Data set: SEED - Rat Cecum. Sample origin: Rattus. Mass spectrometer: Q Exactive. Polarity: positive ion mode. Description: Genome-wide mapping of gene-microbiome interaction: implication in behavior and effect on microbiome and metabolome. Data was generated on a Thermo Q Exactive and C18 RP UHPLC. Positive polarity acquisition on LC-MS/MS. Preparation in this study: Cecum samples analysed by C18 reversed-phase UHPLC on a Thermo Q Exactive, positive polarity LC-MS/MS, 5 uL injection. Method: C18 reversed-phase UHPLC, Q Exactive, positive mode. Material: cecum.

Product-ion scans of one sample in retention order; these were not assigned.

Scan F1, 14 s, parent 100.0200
95.0189 (18), 90.9474 (7), 88.0043 (4), 84.0807 (8), 83.0146 (5), 82.0139 (100), 78.0093 (5), 77.0085 (85), 72.9373 (17), 59.9990 (8), 59.9546 (6), 59.9409 (32), 59.9307 (8), 58.9982 (88), 58.9538 (47), 58.9331 (13)

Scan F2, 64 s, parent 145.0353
122.0192 (100), 121.9660 (11), 118.0650 (15), 98.0600 (4), 97.0076 (9), 84.9599 (9)

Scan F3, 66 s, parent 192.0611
192.0610 (100), 174.0508 (18), 169.0457 (20), 157.2063 (3), 71.0495 (27)

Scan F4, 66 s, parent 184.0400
179.0001 (100), 160.9894 (24), 148.9762 (3), 131.9741 (15), 113.9638 (22), 90.9477 (14), 88.9685 (3), 72.9374 (26), 71.0495 (2), 70.9580 (14)

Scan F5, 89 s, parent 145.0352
122.0191 (100), 121.9659 (11), 104.0085 (3), 97.0075 (9), 84.9595 (7), 62.9295 (3)

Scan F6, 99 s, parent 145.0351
122.0191 (100), 121.9660 (12), 104.0085 (4), 97.0074 (10), 84.9597 (9)

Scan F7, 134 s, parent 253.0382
253.0385 (100), 235.0267 (14), 161.9761 (8), 88.0787 (7), 75.9084 (6), 61.0651 (7), 55.9558 (6)

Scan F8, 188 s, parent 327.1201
327.1201 (100), 257.5482 (5), 202.0840 (24), 91.3239 (5), 74.2221 (5), 72.4916 (4), 63.6527 (4), 62.4316 (4), 58.7459 (4), 57.4245 (4), 52.3020 (4), 51.5222 (4)

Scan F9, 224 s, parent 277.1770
277.1776 (100), 211.0839 (8), 147.1162 (10), 120.0384 (8), 116.8909 (7), 106.0599 (7), 93.0697 (14), 83.0853 (8), 73.0938 (8), 51.9240 (6)

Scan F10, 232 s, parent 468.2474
468.2527 (16), 368.3956 (7), 344.1727 (100), 343.1636 (37), 233.9576 (7), 107.0854 (8), 56.0683 (5)

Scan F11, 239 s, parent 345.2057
345.2042 (16), 85.0648 (100)

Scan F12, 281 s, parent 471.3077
471.3073 (100), 431.2765 (57), 218.8527 (2), 53.9892 (2), 51.0031 (1)
